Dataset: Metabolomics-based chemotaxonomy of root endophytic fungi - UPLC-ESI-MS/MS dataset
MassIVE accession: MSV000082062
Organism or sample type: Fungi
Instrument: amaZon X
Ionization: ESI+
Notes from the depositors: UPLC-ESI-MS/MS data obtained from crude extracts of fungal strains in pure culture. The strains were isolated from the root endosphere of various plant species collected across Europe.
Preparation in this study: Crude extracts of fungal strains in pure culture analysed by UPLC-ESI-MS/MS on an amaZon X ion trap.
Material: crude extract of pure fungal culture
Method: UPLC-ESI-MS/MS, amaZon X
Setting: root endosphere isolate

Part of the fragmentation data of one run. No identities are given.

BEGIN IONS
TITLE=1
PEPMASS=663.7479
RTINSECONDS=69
334.0195 16
335.8654 5
358.9278 4
494.3341 3
495.0223 11
496.1121 45
496.9907 7
497.1875 4
529.0532 3
551.2023 63
551.4623 4
552.0945 36
553.1232 14
553.2567 4
570.0212 4
572.7441 5
607.3015 100
608.0344 14
608.3015 42
609.2677 15
END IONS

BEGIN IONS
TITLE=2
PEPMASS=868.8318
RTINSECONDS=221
396.0431 4
414.1797 18
415.1185 17
415.3271 3
507.0846 4
527.7728 3
576.4138 4
577.1780 3
588.0224 5
666.5848 4
705.3665 5
722.3901 100
723.3735 84
723.5114 9
724.3586 12
724.5802 3
822.0533 5
833.2417 4
849.1913 5
851.4556 8
END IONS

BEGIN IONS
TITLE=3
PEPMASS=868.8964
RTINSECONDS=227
414.1858 100
419.0885 28
561.0219 44
581.8030 39
586.9901 26
587.2173 22
609.9647 24
721.8972 29
722.4705 53
723.3331 83
724.4276 40
727.5880 39
737.3030 24
750.4451 26
751.3362 21
805.2982 49
807.0547 29
820.9619 29
832.7103 52
850.0851 36
852.1944 28
867.2129 35
END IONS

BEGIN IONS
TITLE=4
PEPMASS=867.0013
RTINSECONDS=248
395.0974 4
412.1628 40
413.1327 12
414.1089 5
720.4155 100
720.6482 5
721.4083 66
721.6229 7
722.3981 38
723.3433 9
848.4810 6
850.4949 22
851.5112 10
END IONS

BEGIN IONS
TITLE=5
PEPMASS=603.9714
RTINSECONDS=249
216.8658 13
268.0525 10
308.0851 15
331.8975 23
333.3347 18
333.7367 28
355.9343 11
359.8698 12
361.8051 100
362.6853 13
363.7571 49
364.4465 13
383.9641 12
384.4726 27
384.9014 10
391.2832 11
417.0568 23
417.7208 25
436.9280 10
540.9102 13
584.0840 11
587.1448 13
END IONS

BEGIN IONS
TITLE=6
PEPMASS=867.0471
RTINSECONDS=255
396.0914 4
412.1225 5
704.2423 3
704.4922 4
720.3322 15
721.3721 10
722.3937 19
723.2962 5
848.4826 4
850.4731 100
850.7540 7
851.4467 48
851.6550 6
865.4586 5
END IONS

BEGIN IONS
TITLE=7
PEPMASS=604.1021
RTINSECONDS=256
227.0841 25
275.0840 25
279.8967 43
307.8967 30
310.7720 27
321.8651 24
322.8652 24
328.8970 36
434.8344 50
437.8655 24
439.4936 50
441.0526 23
471.8661 61
502.7400 30
537.9905 100
541.0941 38
545.2091 28
568.1165 55
583.8367 75
584.2421 32
585.8329 55
602.1165 30
END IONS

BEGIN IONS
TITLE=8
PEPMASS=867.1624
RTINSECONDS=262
378.0863 9
379.1492 12
396.1032 70
397.1054 51
398.1139 8
412.1162 11
413.0822 6
413.8971 6
558.2972 6
559.3893 6
704.3756 100
705.3469 78
706.3645 31
707.4023 6
719.0854 6
720.3710 100
721.4023 78
722.3061 27
722.5146 10
723.3599 13
850.5157 37
851.4340 28
END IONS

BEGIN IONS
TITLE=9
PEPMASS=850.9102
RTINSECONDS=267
378.0461 3
396.1223 24
397.1555 22
558.2539 4
686.4282 3
703.2725 5
704.3870 100
704.7039 5
705.3895 69
706.4020 27
707.3647 7
END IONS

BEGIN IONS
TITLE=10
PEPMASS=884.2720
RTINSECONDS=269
414.1198 9
430.1520 5
432.1373 6
722.3466 9
723.3985 5
736.4515 4
737.3532 3
738.4102 24
739.3859 11
740.3982 33
866.4874 66
867.4938 33
868.5394 9
882.4827 100
END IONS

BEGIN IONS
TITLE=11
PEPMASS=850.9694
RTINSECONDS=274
396.1283 66
397.0565 11
426.1092 15
513.0844 15
563.0265 13
563.9301 18
568.9283 13
572.1266 12
608.0840 14
610.0530 11
704.4204 100
705.3286 91
706.1843 23
706.4872 34
707.3538 12
746.1159 13
763.9604 23
772.0529 12
779.1548 19
801.1471 15
819.2446 14
832.2935 43
END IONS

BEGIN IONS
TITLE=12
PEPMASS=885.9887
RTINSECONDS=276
396.1175 15
397.0838 13
413.9848 17
416.1617 9
431.0788 9
432.0720 17
565.0029 6
594.3357 6
692.3473 6
704.3660 8
722.3596 28
723.2723 19
724.3976 8
738.4633 28
739.3263 32
740.4178 100
741.3986 35
742.3693 8
866.4016 22
866.6915 6
867.6216 20
868.4925 5
END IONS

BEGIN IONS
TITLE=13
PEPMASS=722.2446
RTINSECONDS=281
378.0927 7
396.0775 4
398.1786 6
412.1469 6
414.1109 78
415.1333 16
416.1209 7
574.2796 4
576.2419 100
577.3922 34
578.2977 14
704.3897 17
705.2217 3
705.4722 3
706.5112 4
720.3854 31
END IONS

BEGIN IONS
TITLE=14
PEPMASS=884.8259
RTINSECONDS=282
369.2050 6
378.1440 7
396.1476 10
412.1918 9
413.0562 6
414.1880 15
415.1036 11
430.0901 6
433.2231 4
704.3016 9
721.3772 4
722.3736 21
723.4041 12
724.4330 10
738.3854 30
739.2758 9
739.4919 14
740.4077 19
741.3589 7
866.4445 100
867.4414 44
868.4918 9
END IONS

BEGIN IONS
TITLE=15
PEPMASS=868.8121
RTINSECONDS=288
378.1859 25
379.1161 6
394.1214 3
396.1763 9
398.2025 5
412.1746 5
414.1826 34
415.1321 14
416.1699 12
417.1319 4
578.2775 3
704.3678 8
706.4345 5
720.4460 4
722.4269 100
723.4200 69
724.4240 66
725.4274 20
850.4709 43
851.4976 23
852.4324 7
866.5423 60
END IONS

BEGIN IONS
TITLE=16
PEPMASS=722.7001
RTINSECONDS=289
253.0843 7
309.9259 7
378.1183 28
379.1553 8
380.2819 7
396.1641 18
398.0769 13
410.0977 11
414.1451 53
415.1667 19
416.0591 20
496.8032 6
576.2706 87
577.2891 25
578.2698 28
633.4591 6
703.3049 7
704.3543 100
705.3389 43
705.4813 6
706.2574 11
706.4142 6
END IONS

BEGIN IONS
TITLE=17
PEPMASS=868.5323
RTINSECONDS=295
396.1977 4
398.2062 17
399.1722 5
414.1692 4
560.3138 21
561.3135 9
706.4690 100
707.4299 54
708.4142 15
720.3972 4
721.4145 4
722.4006 22
723.4292 13
850.5367 4
866.5202 89
END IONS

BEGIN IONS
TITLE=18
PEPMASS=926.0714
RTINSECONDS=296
414.1440 36
415.1266 11
722.4395 12
778.5166 9
780.4400 57
781.4374 37
782.3883 11
852.5016 59
853.4786 27
856.5222 10
864.3876 10
865.3987 9
866.4827 35
867.2703 10
867.4682 12
868.4667 13
880.5231 16
881.5337 13
908.5133 100
909.5149 35
910.5172 62
924.4879 87
END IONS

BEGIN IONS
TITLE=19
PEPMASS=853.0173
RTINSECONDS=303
398.1424 20
399.1356 17
560.2834 4
706.4234 100
707.3947 69
707.7012 5
708.4327 26
709.4379 5
END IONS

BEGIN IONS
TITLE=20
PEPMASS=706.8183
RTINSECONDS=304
380.1926 5
392.1466 4
398.1407 94
399.0921 31
454.3344 4
490.9912 4
544.3969 4
560.2729 100
560.4188 10
561.2228 37
562.2009 7
END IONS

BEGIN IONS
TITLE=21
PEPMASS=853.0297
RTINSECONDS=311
398.2025 34
399.2460 10
706.4480 100
707.4361 82
708.4042 28
709.4882 6
850.6288 5
END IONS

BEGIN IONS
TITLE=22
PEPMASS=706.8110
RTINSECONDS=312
366.1521 4
380.1695 6
398.1727 73
399.1916 20
400.1479 4
560.2672 100
561.2603 39
562.3384 9
END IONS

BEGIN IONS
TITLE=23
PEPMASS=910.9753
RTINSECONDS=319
380.2001 13
381.1466 4
398.1616 65
399.1967 27
400.1350 4
426.0418 4
706.4859 29
707.4630 26
708.4231 6
764.4493 100
765.4603 80
766.4146 34
767.4800 5
850.5016 26
850.7076 3
851.4171 15
851.7061 4
852.5701 12
853.5067 3
908.6302 3
END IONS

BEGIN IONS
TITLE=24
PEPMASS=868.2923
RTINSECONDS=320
380.2304 8
381.2224 3
398.1609 52
399.1956 18
560.2922 4
706.3988 100
707.3938 42
708.4032 17
720.4395 3
721.4276 5
722.4335 85
723.4015 48
724.4448 10
832.1687 3
851.4828 3
865.5909 5
866.5157 97
END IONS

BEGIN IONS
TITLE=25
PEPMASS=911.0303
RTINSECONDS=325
380.0791 16
394.1332 4
398.2015 77
399.1861 31
400.2036 6
485.9595 5
632.3344 6
706.4291 29
707.4235 19
708.3776 9
750.3683 8
764.4579 100
765.4521 82
766.4454 37
767.4503 14
850.5671 25
851.5087 34
852.6113 11
893.2918 8
908.5571 10
908.9139 9
END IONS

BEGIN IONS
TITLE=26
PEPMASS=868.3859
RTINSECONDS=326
380.2157 5
394.1762 8
395.1707 4
396.1430 7
398.1700 18
426.1325 8
437.9538 4
704.3538 4
706.4402 29
707.4023 20
721.4610 5
722.4155 47
723.4662 17
724.4267 5
836.4916 72
837.4542 28
838.3715 10
838.5393 4
850.4951 100
851.4722 43
852.4370 16
866.5511 81
END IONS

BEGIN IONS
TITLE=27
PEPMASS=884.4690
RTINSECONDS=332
367.9182 9
394.1975 9
395.1154 7
426.0164 12
460.0464 7
541.2117 7
550.8344 7
674.1667 8
692.0219 7
737.4488 7
739.4177 9
778.5247 8
847.3057 7
852.3905 22
853.3765 14
864.4871 7
865.2950 13
865.5460 14
866.4594 28
867.1267 7
867.4984 31
882.5320 100
END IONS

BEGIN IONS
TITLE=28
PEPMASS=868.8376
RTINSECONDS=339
398.1208 45
399.0906 28
408.0629 25
412.0661 20
429.9478 20
431.9479 17
437.9924 35
675.0476 18
706.3108 74
706.5906 24
707.2979 32
708.5743 25
709.0651 24
722.3514 100
723.4659 61
724.3613 47
821.1483 22
832.1050 17
836.3895 25
837.2101 17
850.4492 40
851.3280 40
END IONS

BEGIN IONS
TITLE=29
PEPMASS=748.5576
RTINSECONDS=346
291.8656 7
373.0718 13
379.9875 7
380.1465 8
381.0912 15
398.1528 81
399.1385 13
420.9720 7
428.0100 10
469.8249 6
526.1049 7
602.3267 100
603.3265 62
688.3537 61
689.3934 41
701.3730 8
703.3907 7
704.3352 7
713.3377 17
729.2595 17
731.3342 6
746.4429 7
END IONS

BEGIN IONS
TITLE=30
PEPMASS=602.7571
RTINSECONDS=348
236.1155 17
281.8965 17
350.9478 20
380.1257 21
398.1664 68
399.1123 32
420.9390 18
421.9106 29
438.9085 28
439.1098 27
442.1451 29
445.0531 16
491.1779 22
502.1798 23
512.1107 16
516.8656 17
542.1450 100
565.8668 16
583.1487 38
584.1561 79
585.1470 45
586.1086 49
END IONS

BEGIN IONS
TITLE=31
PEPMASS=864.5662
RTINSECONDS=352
250.8458 5
290.9178 7
316.9318 3
346.9116 5
358.9346 31
359.9221 3
375.9568 4
376.9353 3
419.9926 5
437.0855 4
437.9352 100
438.9556 17
END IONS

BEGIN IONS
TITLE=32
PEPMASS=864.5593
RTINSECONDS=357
290.8953 12
358.9127 16
359.8777 7
375.9272 9
376.8692 9
390.0219 11
410.0833 43
411.1700 13
430.1496 8
437.9575 100
438.8923 41
440.0107 8
470.9593 9
489.0691 10
490.3030 8
658.0219 9
692.9623 8
719.8976 7
772.1844 8
799.8664 11
845.3405 15
847.4063 11
END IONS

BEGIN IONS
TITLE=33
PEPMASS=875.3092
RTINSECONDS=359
369.8900 8
386.9593 8
410.1128 8
434.7119 8
437.9970 58
438.9958 17
439.9413 8
447.9734 77
448.9951 100
449.9351 41
509.7128 8
554.0568 9
691.3058 8
701.9089 10
712.1782 8
745.2104 8
812.3514 11
820.0220 8
825.4595 9
838.2673 14
857.3011 17
858.1475 9
END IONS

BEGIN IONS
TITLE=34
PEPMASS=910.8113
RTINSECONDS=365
396.1173 18
398.1835 37
410.1336 17
465.1223 13
513.6584 14
653.0768 22
748.4694 54
749.3682 27
764.3983 100
765.4651 34
819.4066 18
833.2404 15
848.2727 34
850.5067 22
851.3691 41
867.4600 14
890.9787 20
891.1719 21
892.2420 25
893.1053 20
893.3602 17
894.3223 14
END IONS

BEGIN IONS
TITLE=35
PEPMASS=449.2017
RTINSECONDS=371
154.9908 28
187.0525 40
200.8941 10
237.7715 29
254.9549 9
271.9597 43
278.9906 47
290.9906 71
313.8295 7
318.1452 16
325.0168 12
352.9892 17
368.0533 100
394.0543 49
405.9235 6
414.0844 68
419.9581 21
429.3026 24
END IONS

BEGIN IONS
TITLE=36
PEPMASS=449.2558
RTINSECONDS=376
203.0528 32
210.8600 12
221.8871 5
265.2072 16
320.0219 92
341.7401 39
350.9267 18
371.9588 38
388.1782 63
413.1056 98
428.9927 55
430.1783 50
430.9288 81
431.1834 100
END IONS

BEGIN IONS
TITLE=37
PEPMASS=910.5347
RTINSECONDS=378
346.8678 24
398.1211 30
434.9592 20
556.2552 28
561.1469 27
572.9341 25
642.1296 27
748.4594 49
749.4137 78
764.5312 90
765.4062 100
766.3149 20
791.1054 23
821.3503 21
850.4752 23
852.5388 33
862.9720 20
874.2959 34
891.0537 28
891.4208 66
892.4619 26
893.2275 22
END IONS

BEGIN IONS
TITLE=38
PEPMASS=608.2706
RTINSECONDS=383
204.0699 4
314.0151 32
315.0712 14
321.9059 5
381.9594 4
389.0218 4
411.0172 5
412.1047 5
445.0648 5
458.0962 17
459.1982 3
476.1604 15
518.0359 7
536.0911 11
548.1259 19
548.2985 4
566.0902 5
588.9851 7
590.1881 100
591.1796 29
592.0745 8
592.2372 4
END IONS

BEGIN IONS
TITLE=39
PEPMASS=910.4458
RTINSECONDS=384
397.9504 30
431.9452 40
456.0338 23
513.7406 22
578.0249 22
743.6186 37
748.3307 55
749.4062 49
764.3846 34
765.4384 25
821.2420 32
828.4358 24
861.2871 41
863.1347 29
865.1212 35
873.1890 22
890.4838 27
891.3388 100
892.1874 47
892.3993 51
893.2603 24
895.3034 22
END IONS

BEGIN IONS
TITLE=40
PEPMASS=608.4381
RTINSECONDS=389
299.0238 11
313.8828 13
324.9789 14
411.1362 29
413.9397 11
445.1911 22
446.2035 10
450.0017 13
457.9789 35
524.9599 11
536.0016 16
546.3029 11
547.0227 10
548.1924 49
562.0219 10
577.9282 13
579.0935 13
590.1865 100
591.1597 43
592.0416 11
594.1960 62
595.2500 30
END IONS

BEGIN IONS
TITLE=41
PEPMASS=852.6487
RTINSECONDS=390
330.7718 19
398.1379 65
414.0364 17
425.0049 18
560.3007 26
562.1066 19
614.2405 19
628.2363 18
669.4022 19
674.3663 17
706.4957 90
707.4048 100
707.6396 18
708.3564 53
789.2409 16
805.3939 15
821.3791 16
833.3530 53
834.2040 40
834.4026 30
835.3570 27
836.4113 22
END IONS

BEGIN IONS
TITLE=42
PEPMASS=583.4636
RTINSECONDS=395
254.9906 6
268.7761 9
297.0458 5
334.0229 5
391.0651 19
403.0523 7
413.9641 5
417.1182 5
421.0808 100
422.0545 45
423.0820 74
479.9958 12
483.0161 5
505.2560 6
512.0849 5
521.8604 6
533.8658 7
547.1547 9
550.2469 5
551.0448 10
565.0222 5
567.2716 6
END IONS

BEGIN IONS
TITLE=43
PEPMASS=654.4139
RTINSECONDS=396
329.9596 19
449.1158 88
456.0864 20
473.9330 16
491.9612 40
552.1267 31
552.9437 24
563.2040 18
568.3032 22
580.2983 23
592.2231 19
594.0892 21
598.1467 19
611.1469 17
623.2681 21
635.0222 21
635.3147 34
636.2124 78
637.2241 100
638.1492 19
639.1810 18
652.4832 19
END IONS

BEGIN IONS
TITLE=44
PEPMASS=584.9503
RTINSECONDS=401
223.0530 4
234.9816 5
260.9646 4
262.9816 6
265.0276 4
281.0035 3
289.0386 3
317.0036 7
387.0392 22
388.0212 6
405.0801 49
406.0461 14
421.0754 100
422.0523 26
423.0092 24
424.0607 9
567.1334 9
END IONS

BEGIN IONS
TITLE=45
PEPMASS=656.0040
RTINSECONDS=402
449.0971 23
450.0551 100
451.0577 21
490.9664 16
495.2523 12
498.9863 12
534.0612 10
550.1250 14
558.7460 11
576.3937 10
594.0310 10
595.1726 10
620.1010 11
636.2017 48
636.3914 12
636.5287 13
637.2855 30
638.2714 10
639.1835 74
639.3344 14
640.3067 32
654.2372 28
END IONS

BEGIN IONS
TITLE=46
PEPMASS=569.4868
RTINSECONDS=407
237.0223 6
249.0596 4
266.9989 25
268.0132 6
291.0107 3
407.1111 100
408.0663 29
409.0013 4
425.1577 3
END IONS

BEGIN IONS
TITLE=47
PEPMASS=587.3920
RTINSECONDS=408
266.9991 5
389.1593 3
406.0569 3
407.1049 32
408.0301 10
409.0607 4
423.1393 14
424.0738 44
425.0858 100
426.1214 27
568.1416 5
569.1945 5
END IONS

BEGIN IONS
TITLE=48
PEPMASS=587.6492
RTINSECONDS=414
269.0558 8
407.1036 4
409.0837 15
424.0468 10
425.0976 100
426.0995 27
427.0968 62
569.2522 3
571.2720 6
END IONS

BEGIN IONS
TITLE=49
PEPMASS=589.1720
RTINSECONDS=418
228.9976 5
268.9777 5
311.1059 5
379.1596 6
391.1207 5
392.1306 4
407.1374 5
409.0693 27
410.1167 8
425.0694 100
426.0554 26
427.0912 82
428.0616 14
428.4643 4
527.9891 4
540.1472 5
545.2436 4
557.2236 4
569.2942 12
570.1620 8
571.2193 15
572.1864 5
END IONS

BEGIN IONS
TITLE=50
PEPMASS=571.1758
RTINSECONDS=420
198.9730 16
266.9927 25
268.0118 21
269.1072 13
307.0381 8
361.9527 11
377.0921 12
389.0249 9
391.0936 8
401.0847 7
407.0260 68
408.0317 29
409.1583 100
410.1141 33
423.0368 7
452.6782 7
510.2003 7
535.1299 11
552.1440 8
552.3329 7
553.1821 15
554.0785 17
END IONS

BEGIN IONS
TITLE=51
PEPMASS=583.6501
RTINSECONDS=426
280.9890 13
392.0346 5
405.0299 13
421.0286 100
421.9252 13
422.1395 23
423.0352 9
455.9294 6
463.1475 10
479.1783 7
483.0531 6
484.0224 5
492.2413 6
506.0530 6
521.1385 9
522.0631 10
523.1287 12
524.0546 5
536.0668 15
547.1583 6
564.0051 7
565.1528 10
END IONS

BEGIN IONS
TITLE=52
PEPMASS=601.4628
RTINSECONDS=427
286.8977 28
328.0536 36
392.0541 33
399.1270 30
412.0529 40
414.2728 29
416.9980 32
421.0970 41
423.0728 28
437.9841 24
439.0717 100
440.0868 41
442.0288 35
442.2730 49
479.8029 27
488.0233 25
491.4955 39
522.1327 30
567.2725 25
582.1078 75
583.1080 58
584.2564 26
END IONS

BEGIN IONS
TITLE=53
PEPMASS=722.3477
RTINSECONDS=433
369.8817 8
370.9233 13
371.9789 8
386.9376 12
387.9541 19
388.9933 9
482.0293 35
483.0303 15
493.9338 16
500.0494 11
512.0211 63
512.9811 14
529.9504 17
626.2268 16
656.2773 8
657.2247 9
674.2586 20
692.0861 7
702.2224 15
703.2310 15
704.2295 100
705.2493 36
END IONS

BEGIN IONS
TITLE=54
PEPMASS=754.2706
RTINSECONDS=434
314.9396 3
375.9989 4
419.4444 5
420.0114 100
421.0273 18
693.4260 3
716.3755 4
734.2908 11
735.4017 10
735.7595 5
736.0591 9
736.2604 10
736.4013 3
737.0824 5
END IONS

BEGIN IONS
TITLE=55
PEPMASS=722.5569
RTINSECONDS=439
210.9280 16
323.0218 16
364.1163 18
387.9958 41
391.7728 17
393.0665 21
419.8967 16
427.0211 32
457.8978 29
512.0502 16
528.9524 18
530.1938 26
531.0603 16
660.3511 19
661.1144 17
678.6157 16
702.6800 18
703.1950 40
703.4907 21
704.1555 100
705.1932 42
706.2611 18
END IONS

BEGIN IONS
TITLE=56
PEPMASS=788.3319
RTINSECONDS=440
367.9086 30
394.9205 43
412.0316 34
426.9529 41
453.9141 45
456.9078 29
509.9594 30
552.1060 62
559.0925 36
660.2603 28
707.3202 38
726.2044 38
727.2999 70
752.2505 75
753.2213 36
753.4323 46
756.3254 38
768.3513 82
769.2173 47
769.4313 72
770.3037 61
771.2617 100
END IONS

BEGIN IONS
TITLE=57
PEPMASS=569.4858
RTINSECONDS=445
198.9566 5
212.9925 4
236.9929 5
265.0536 9
266.0292 5
267.0161 56
267.9954 14
291.0215 4
293.0424 8
295.0405 5
319.0131 5
377.0762 3
389.1134 9
407.0810 100
408.1107 23
409.2084 4
424.9814 3
550.0878 5
551.1177 3
END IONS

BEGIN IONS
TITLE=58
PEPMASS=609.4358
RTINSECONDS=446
184.9280 16
190.0533 18
250.9390 14
322.9283 13
348.0984 23
407.0988 31
423.0979 17
453.8977 16
462.0223 25
463.0706 20
489.9601 18
513.1334 16
548.1108 15
550.1998 36
557.1789 17
577.1316 18
578.1154 42
579.1469 14
590.0928 44
591.1884 100
592.2566 40
593.2858 48
END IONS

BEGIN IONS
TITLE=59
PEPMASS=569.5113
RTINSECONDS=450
172.8968 26
222.9764 19
251.0730 33
266.9999 63
292.9280 24
298.0228 20
384.0535 29
391.0542 21
406.9876 100
408.0794 61
409.1428 56
410.0577 34
430.9922 21
467.9909 24
471.9598 19
490.0219 40
510.0858 26
510.2747 22
516.1155 25
540.2030 26
550.0670 54
552.1514 21
END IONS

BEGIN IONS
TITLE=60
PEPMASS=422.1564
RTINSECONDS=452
140.0404 5
196.0942 8
213.8457 6
224.8796 9
227.9261 7
250.8906 15
262.9625 15
264.8959 28
276.9520 6
281.0299 5
290.8874 100
291.9084 14
316.9771 5
347.8859 29
348.9500 24
360.0959 7
360.9521 46
361.9091 6
376.0432 5
378.0285 38
379.0739 7
419.8362 7
END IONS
